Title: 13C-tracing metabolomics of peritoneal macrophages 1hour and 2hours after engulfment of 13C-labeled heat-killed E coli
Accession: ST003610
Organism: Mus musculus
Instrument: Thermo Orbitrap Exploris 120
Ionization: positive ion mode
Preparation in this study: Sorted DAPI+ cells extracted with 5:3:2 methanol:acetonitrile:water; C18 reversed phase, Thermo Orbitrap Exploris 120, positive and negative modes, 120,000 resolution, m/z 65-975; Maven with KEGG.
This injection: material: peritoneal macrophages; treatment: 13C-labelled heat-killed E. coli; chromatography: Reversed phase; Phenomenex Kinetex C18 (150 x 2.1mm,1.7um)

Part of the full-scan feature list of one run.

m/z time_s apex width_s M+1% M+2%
181.988 157 4.9e4 31 - -
336.326 157 4.8e4 1 - -
548.301 157 5.9e5 2 30 -
576.332 157 5.8e5 2 37 -
553.256 157 4.2e5 2 40 -
531.274 157 4.0e5 2 39 -
786.505 157 5.0e4 8 - -
569.230 157 4.7e4 1 - -
790.591 157 4.5e4 2 - -
180.124 157 1.8e5 1 - -
112.520 157 1.5e5 6 - -
473.345 157 9.2e4 2 - -
574.317 157 9.1e4 2 - -
221.151 157 8.1e4 6 - -
599.312 157 7.9e4 2 - -
703.544 157 7.1e4 5 - -
316.231 157 5.1e4 1 - -
427.246 157 4.9e4 1 - -
764.523 157 2.0e5 10 61 -
468.390 157 1.8e5 1 - -
424.363 158 1.4e5 2 - -
482.324 158 5.5e4 4 - -
429.319 158 1.2e5 2 - -
143.981 158 4.6e4 4 - -
385.293 158 1.7e5 2 - -
658.511 158 1.3e5 6 39 -
380.337 158 1.1e5 2 - -
586.310 158 5.3e4 5 - -
311.164 158 9.1e4 2 - -
615.487 158 6.6e4 6 - -
336.311 159 1.2e5 2 - -
754.570 159 7.1e4 5 59 -
319.284 159 6.9e4 2 - -
341.266 159 2.1e5 2 - -
684.563 159 6.1e4 3 - -
614.484 159 1.2e5 8 - -
619.440 159 4.8e4 6 - -
518.322 160 8.1e5 6 26 -
570.458 160 1.6e5 7 38 -
110.522 160 9.3e4 1 - -
512.394 160 5.3e4 8 - -
740.523 160 7.5e5 13 - -
526.432 160 1.6e5 8 47 -
100.063 160 5.6e4 3 - -
89.843 160 5.0e4 24 - -
297.240 160 2.3e5 2 - -
763.508 160 8.6e4 8 - -
835.604 160 8.2e4 40 - -
487.361 160 8.1e4 9 - -
531.388 160 6.5e4 7 - -
112.520 160 1.6e5 5 - -
482.405 160 1.5e5 8 - -
443.334 161 1.4e5 8 32 -
166.134 161 1.2e5 2 - -
164.118 161 1.2e5 11 - -
110.522 161 1.1e5 2 - -
195.160 161 9.1e4 6 - -
210.171 161 8.2e4 22 - -
222.171 161 7.8e4 10 - -
182.140 161 6.9e4 11 - -
219.135 161 6.6e4 3 - -
216.124 161 5.2e4 3 - -
249.182 161 4.8e4 2 - -
741.558 161 4.8e4 8 - -
178.134 161 4.5e4 2 - -
741.527 161 3.2e5 13 29 -
762.505 161 1.5e5 12 - -
161.970 161 5.2e4 10 - -
344.289 161 2.3e5 34 - -
791.540 162 2.4e5 22 - -
399.308 162 1.4e5 8 - -
773.531 162 7.1e4 12 - -
353.299 162 6.5e4 15 - -
812.519 162 9.5e4 21 - -
181.014 162 4.7e4 38 - -
171.160 162 5.5e4 24 - -
216.151 162 4.9e4 2 - -
100.510 163 2.5e5 33 - -
110.522 163 1.4e5 4 - -
400.764 163 1.1e5 29 - -
771.565 163 6.2e4 19 - -
142.991 163 5.9e4 63 - -
438.379 163 1.4e5 8 - -
209.013 163 1.3e5 39 - -
224.988 163 8.3e4 15 - -
115.964 163 6.2e4 22 - -
354.932 163 5.1e4 16 - -
544.338 163 1.7e5 6 34 -
165.991 163 1.0e5 31 - -
167.129 163 3.5e5 2 - -
179.093 163 2.1e5 3 - -
109.076 163 1.4e5 5 - -
107.061 163 1.3e5 2 - -
327.196 163 1.0e5 10 - -
770.601 163 9.9e4 14 - -
152.082 163 8.6e4 6 - -
218.140 163 5.6e4 10 - -
156.077 163 5.5e4 2 - -
111.092 164 9.5e5 2 5 4
101.071 164 8.8e5 2 - -
112.087 164 7.6e5 2 5 -
153.114 164 6.5e5 2 7 -
522.356 164 5.9e5 6 - -
101.035 164 4.5e5 2 - -
122.071 164 4.5e5 2 - -
123.079 164 4.3e5 1 - -
140.082 164 4.1e5 1 - -
138.103 164 3.9e5 2 - -
151.098 164 3.7e5 2 - -
136.087 164 3.3e5 2 - -
99.092 164 3.3e5 2 - -
113.107 164 3.2e5 2 - -
140.118 164 3.1e5 2 - -
149.082 164 2.5e5 3 - -
114.103 164 2.2e5 2 - -
74.060 164 2.2e5 3 - -
115.050 164 2.2e5 2 - -
95.061 164 2.1e5 3 - -
129.066 164 1.8e5 1 - -
154.134 164 1.7e5 3 - -
98.072 164 1.6e5 2 - -
131.082 164 1.6e5 2 - -
138.066 164 1.6e5 4 - -
72.081 164 1.4e5 2 - -
142.098 164 1.3e5 2 - -
142.134 164 1.2e5 2 - -
139.098 164 1.2e5 3 - -
96.068 164 8.6e4 3 - -
119.082 164 7.6e4 6 - -
127.087 164 7.4e4 4 - -
127.123 164 7.4e4 2 - -
96.056 164 7.3e4 4 - -
176.106 164 6.6e4 9 - -
130.098 164 6.5e4 6 - -
135.079 164 6.3e4 2 - -
108.056 164 6.3e4 8 - -
411.740 164 5.9e4 10 - -
100.063 164 5.8e4 4 - -
121.064 164 5.8e4 4 - -
129.102 164 5.5e4 4 - -
483.409 164 4.6e4 8 - -
158.986 164 4.6e4 9 - -
144.113 164 4.6e4 2 - -
115.087 164 1.4e5 2 - -
101.108 164 1.3e5 2 - -
70.065 164 1.3e5 2 - -
137.082 164 1.1e5 3 - -
84.064 164 1.0e5 4 - -
221.151 164 5.8e4 8 - -
183.124 164 5.1e4 14 - -
134.071 164 4.7e4 4 - -
164.101 164 4.6e4 6 - -
367.336 164 3.2e5 4 33 -
596.510 164 4.7e4 2 - -
122.097 164 7.4e5 44 - -
540.393 164 2.0e5 13 27 -
561.474 164 1.9e5 13 - -
132.035 164 1.3e5 19 - -
130.533 164 1.2e5 11 - -
120.026 164 8.4e4 12 - -
792.545 164 7.2e4 18 - -
482.324 165 9.6e5 5 27 6
139.988 165 4.9e5 71 - -
394.353 165 1.3e5 8 - -
526.288 165 4.8e4 2 - -
836.544 165 4.7e4 29 - -
516.416 165 5.9e5 11 21 -
553.369 165 4.8e5 12 33 -
504.306 165 1.7e5 5 33 -
523.359 165 1.6e5 7 - -
114.128 165 1.1e5 92 - -
517.409 165 7.9e4 10 - -
350.327 165 8.7e4 7 - -
184.002 165 7.3e4 36 - -
425.288 165 5.0e4 1 - -
80.037 166 1.3e5 31 - -
82.048 166 9.6e4 18 - -
207.018 166 3.3e5 60 - -
401.266 166 6.5e4 19 - -
406.338 166 5.8e4 6 - -
328.194 166 5.4e4 4 - -
203.086 166 4.7e4 5 - -
186.981 166 6.0e5 73 6 -
111.522 166 4.9e5 44 - -
132.531 166 3.9e5 48 - -
113.017 166 3.1e5 47 - -
770.561 166 2.7e5 22 - -
91.505 166 1.7e5 28 - -
540.406 166 7.7e4 12 - -
89.008 166 6.0e4 24 - -
141.983 166 2.2e5 54 - -
537.374 166 1.1e5 10 - -
205.017 166 6.1e4 21 - -
426.218 166 5.8e4 2 - -
133.033 166 5.3e4 5 - -
554.176 167 4.2e5 2 33 23
371.101 167 1.3e5 2 - -
90.507 167 4.8e5 37 - -
790.537 167 4.5e5 26 - -
112.520 167 1.9e5 4 - -
